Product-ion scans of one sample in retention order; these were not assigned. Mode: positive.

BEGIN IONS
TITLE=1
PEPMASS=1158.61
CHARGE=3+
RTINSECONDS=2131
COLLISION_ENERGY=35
447.15 7
943.17 5
987.54 7
1001.11 8
1037.29 16
1065.50 7
1094.04 15
1094.83 5
1114.84 11
1130.11 13
1180.32 21
1214.57 6
1215.38 8
1237.04 11
1239.61 4
1287.22 5
1294.30 8
1402.42 6
1403.15 9
1451.97 8
1452.70 5
1460.89 16
1461.73 15
1495.91 15
1496.81 22
1504.53 12
1505.36 100
1506.45 17
END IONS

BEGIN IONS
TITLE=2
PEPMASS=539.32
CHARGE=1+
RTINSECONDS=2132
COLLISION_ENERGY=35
267.27 5
285.30 15
303.42 3
359.34 5
375.29 4
377.29 100
389.30 2
401.41 4
419.37 7
429.36 2
431.39 4
447.36 3
455.45 3
467.33 8
485.35 13
503.26 21
520.75 3
521.38 36
END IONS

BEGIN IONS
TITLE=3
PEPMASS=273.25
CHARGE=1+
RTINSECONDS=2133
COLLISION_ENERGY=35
114.16 7
149.21 2
163.15 3
187.09 2
217.25 3
228.18 100
255.17 8
END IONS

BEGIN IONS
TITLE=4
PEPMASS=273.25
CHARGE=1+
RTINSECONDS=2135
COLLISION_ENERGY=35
114.06 6
163.16 3
187.13 4
217.18 3
228.16 100
231.13 2
255.17 8
END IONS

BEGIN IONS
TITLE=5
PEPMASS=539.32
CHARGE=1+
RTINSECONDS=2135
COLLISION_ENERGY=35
267.25 4
285.28 13
303.19 4
359.29 5
375.15 6
377.37 100
393.18 2
401.29 2
411.26 2
419.28 4
443.30 2
467.28 7
485.37 9
493.21 2
502.78 2
503.39 18
521.29 36
END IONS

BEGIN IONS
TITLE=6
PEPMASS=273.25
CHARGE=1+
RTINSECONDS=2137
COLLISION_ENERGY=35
114.06 8
149.21 2
163.26 4
177.09 2
185.14 2
187.14 8
189.19 3
203.16 2
213.28 2
215.10 7
217.28 3
228.15 100
231.18 4
255.14 15
END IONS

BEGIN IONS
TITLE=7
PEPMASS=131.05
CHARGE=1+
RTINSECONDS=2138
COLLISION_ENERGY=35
84.08 4
84.99 100
102.96 4
110.00 4
113.06 4
118.94 3
END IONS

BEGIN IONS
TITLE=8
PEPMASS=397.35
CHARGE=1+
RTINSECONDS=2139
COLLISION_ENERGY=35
199.25 100
379.18 5
END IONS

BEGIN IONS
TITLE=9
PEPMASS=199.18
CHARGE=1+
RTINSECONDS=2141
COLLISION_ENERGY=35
72.00 3
74.06 100
75.11 4
100.02 36
101.11 2
117.18 10
END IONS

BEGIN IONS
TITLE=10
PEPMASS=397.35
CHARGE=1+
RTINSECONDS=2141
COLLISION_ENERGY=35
199.19 100
379.18 4
END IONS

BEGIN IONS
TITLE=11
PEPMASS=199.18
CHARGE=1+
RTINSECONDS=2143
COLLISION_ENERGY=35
72.02 4
74.01 100
75.03 4
99.98 36
117.14 8
END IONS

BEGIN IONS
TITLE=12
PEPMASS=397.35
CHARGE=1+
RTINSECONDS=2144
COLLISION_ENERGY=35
199.18 100
379.21 3
END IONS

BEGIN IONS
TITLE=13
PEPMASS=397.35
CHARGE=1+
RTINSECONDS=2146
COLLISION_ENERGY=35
199.17 100
379.34 6
END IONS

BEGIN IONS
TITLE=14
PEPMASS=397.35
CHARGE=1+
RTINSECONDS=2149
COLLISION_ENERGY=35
199.22 100
271.18 3
337.29 4
339.21 2
351.29 5
353.40 3
355.44 3
361.24 6
369.32 2
379.19 22
387.80 3
END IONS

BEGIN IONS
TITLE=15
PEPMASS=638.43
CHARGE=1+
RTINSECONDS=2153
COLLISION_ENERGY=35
496.71 3
497.50 7
620.35 100
END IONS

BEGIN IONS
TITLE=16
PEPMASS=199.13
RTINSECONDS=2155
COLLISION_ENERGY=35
74.04 9
100.06 3
181.07 100
182.13 5
END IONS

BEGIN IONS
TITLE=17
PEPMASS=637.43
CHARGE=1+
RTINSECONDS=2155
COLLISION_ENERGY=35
497.75 4
498.43 7
621.33 100
END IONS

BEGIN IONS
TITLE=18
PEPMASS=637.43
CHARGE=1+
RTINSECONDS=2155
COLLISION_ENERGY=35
497.47 10
620.34 100
END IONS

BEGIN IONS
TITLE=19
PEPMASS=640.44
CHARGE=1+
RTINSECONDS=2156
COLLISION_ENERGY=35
498.32 3
499.51 9
622.36 100
END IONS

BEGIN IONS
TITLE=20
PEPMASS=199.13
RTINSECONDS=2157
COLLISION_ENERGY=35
74.04 9
100.00 3
181.06 100
182.05 6
END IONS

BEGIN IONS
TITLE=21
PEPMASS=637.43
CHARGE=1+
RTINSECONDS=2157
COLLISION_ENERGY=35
497.21 3
498.47 13
620.83 12
621.48 100
END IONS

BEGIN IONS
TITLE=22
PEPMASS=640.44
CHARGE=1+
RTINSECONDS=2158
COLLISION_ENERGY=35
498.47 3
499.43 8
622.35 100
END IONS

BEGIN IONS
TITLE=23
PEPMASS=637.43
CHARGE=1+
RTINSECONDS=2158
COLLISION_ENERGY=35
497.50 11
620.34 100
END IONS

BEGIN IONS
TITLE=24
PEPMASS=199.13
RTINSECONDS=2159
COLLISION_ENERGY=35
74.15 10
100.02 4
181.11 100
182.20 6
END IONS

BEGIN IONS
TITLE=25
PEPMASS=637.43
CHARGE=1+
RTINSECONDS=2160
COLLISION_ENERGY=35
497.29 3
498.33 8
621.36 100
END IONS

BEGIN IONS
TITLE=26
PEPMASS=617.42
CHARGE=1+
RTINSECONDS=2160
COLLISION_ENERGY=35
209.23 3
221.12 10
225.12 3
235.29 2
359.30 2
364.26 4
377.31 3
391.42 2
413.39 3
431.45 2
459.46 3
505.39 2
507.45 3
511.40 3
519.45 3
525.38 100
543.34 5
559.32 2
563.49 3
581.41 9
598.79 7
599.49 53
END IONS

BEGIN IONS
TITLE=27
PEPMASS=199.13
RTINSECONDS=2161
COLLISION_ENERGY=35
74.07 22
100.02 8
158.04 3
159.01 3
181.09 100
182.09 6
END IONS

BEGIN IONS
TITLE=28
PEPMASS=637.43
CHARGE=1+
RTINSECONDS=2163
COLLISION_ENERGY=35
497.32 2
498.47 8
621.35 100
END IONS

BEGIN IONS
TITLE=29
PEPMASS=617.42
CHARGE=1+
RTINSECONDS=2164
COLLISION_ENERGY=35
197.31 3
207.21 3
209.22 3
221.12 14
225.25 4
233.22 3
235.29 2
286.24 3
287.26 3
299.27 3
362.28 3
364.30 4
377.36 5
380.40 4
391.28 3
431.22 4
507.48 3
511.43 4
523.31 15
525.29 100
526.39 28
563.38 4
581.38 7
582.42 4
597.51 4
598.86 9
599.51 36
600.47 12
END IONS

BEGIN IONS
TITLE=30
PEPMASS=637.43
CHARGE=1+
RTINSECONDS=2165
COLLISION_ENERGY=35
497.77 2
498.39 8
621.32 100
END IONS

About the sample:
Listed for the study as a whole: Physcomitrium patens, blank sample
Instrument: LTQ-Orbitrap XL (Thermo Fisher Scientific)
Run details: strain: Gransden; tissue: gametophore; treatment: 15N treatment
Study: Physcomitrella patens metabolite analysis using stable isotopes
